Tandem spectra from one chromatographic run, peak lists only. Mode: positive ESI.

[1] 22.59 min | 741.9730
```
pk 184.0570 999
pk 286.2380 189
pk 410.8190 262
pk 425.8610 134
pk 440.1010 133
pk 452.9070 168
pk 467.8251 227
pk 494.8610 419
pk 509.8470 294
pk 536.9141 478
pk 576.9700 156
pk 618.7200 456
pk 619.1930 246
pk 741.9790 239
```

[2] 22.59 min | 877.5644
```
pk 86.0591 165
pk 104.1391 876
pk 105.0750 413
pk 184.0830 999
pk 185.0670 273
pk 186.1390 168
pk 408.3380 215
pk 464.3800 649
pk 465.2961 715
pk 466.3200 575
pk 467.4530 558
pk 577.4290 324
pk 578.2970 233
pk 579.3160 520
```

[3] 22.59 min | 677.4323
```
pk 86.0691 34
pk 184.0370 999
pk 185.0291 323
pk 185.9940 144
pk 547.2791 28
pk 565.4210 34
pk 621.3740 49
```

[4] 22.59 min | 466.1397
```
pk 144.0550 125
pk 148.9900 84
pk 151.0170 102
pk 169.0780 108
pk 184.0081 143
pk 210.1650 108
pk 223.0720 84
pk 345.1650 173
pk 360.9141 509
pk 362.0520 353
pk 362.9840 999
pk 410.3091 431
pk 433.1550 673
pk 449.1411 117
```

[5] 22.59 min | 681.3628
```
pk 91.0510 34
pk 119.0740 999
pk 133.1280 59
pk 162.8461 34
pk 183.9830 152
pk 221.0630 42
pk 225.0060 94
pk 239.0400 68
pk 299.0991 71
pk 313.0700 32
pk 417.0330 42
pk 513.3110 33
pk 569.3820 57
pk 625.2391 48
```

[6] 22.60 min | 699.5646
```
pk 119.0370 284
pk 148.9540 200
pk 166.9820 232
pk 184.1181 999
pk 221.1091 286
pk 225.0341 328
pk 226.1810 184
pk 239.0350 433
pk 240.0740 203
pk 295.1040 172
pk 296.1210 211
pk 370.1780 227
pk 516.4570 483
pk 640.3911 492
```

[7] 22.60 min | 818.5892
```
pk 81.0860 25
pk 86.0560 156
pk 109.1270 28
pk 125.0091 27
pk 146.9381 58
pk 162.8871 152
pk 184.0820 999
pk 185.0901 104
pk 635.5440 28
pk 636.4790 85
pk 695.4191 34
pk 759.5301 31
pk 760.4841 326
pk 761.0090 27
```

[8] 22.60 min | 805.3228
```
pk 86.0900 86
pk 95.0200 24
pk 146.8750 24
pk 184.0450 999
pk 185.0540 141
pk 266.2640 33
pk 266.8430 30
pk 267.2090 807
pk 310.2990 336
pk 523.2880 77
pk 621.5450 43
pk 622.5360 114
pk 746.5450 38
pk 770.3620 33
```

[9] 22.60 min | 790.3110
```
pk 69.0721 127
pk 83.1121 144
pk 96.9770 176
pk 184.0591 365
pk 268.2321 215
pk 269.3091 447
pk 295.2410 142
pk 490.0770 999
pk 491.0000 694
pk 534.0110 343
pk 535.0090 285
pk 664.4900 183
pk 723.6110 126
pk 773.3441 559
```

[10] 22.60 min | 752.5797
```
pk 86.0331 138
pk 146.8931 310
pk 184.0930 999
pk 439.2520 47
pk 547.4730 223
pk 569.4310 600
pk 693.4921 355
pk 752.5751 325
```

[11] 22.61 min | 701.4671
```
pk 72.0690 29
pk 88.0141 999
pk 99.8810 29
pk 100.9910 26
pk 126.1470 492
pk 262.2291 320
pk 500.5310 218
pk 518.6200 47
pk 624.5861 64
pk 683.6660 258
```

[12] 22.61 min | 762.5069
```
pk 79.0700 37
pk 81.0060 45
pk 86.1210 46
pk 91.0000 28
pk 93.0350 27
pk 125.0031 39
pk 149.0390 29
pk 159.0500 27
pk 184.1160 999
pk 185.0740 101
pk 186.0730 39
pk 311.3500 34
pk 354.2480 31
pk 621.5440 899
```

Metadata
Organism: Homo sapiens
MS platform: Orbitrap Eclipse
Sample: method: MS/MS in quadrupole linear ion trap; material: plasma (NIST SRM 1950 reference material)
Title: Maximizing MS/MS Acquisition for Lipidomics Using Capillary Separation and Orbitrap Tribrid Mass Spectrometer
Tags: lipidomics, nanoLC, tribrid instrument
Accession: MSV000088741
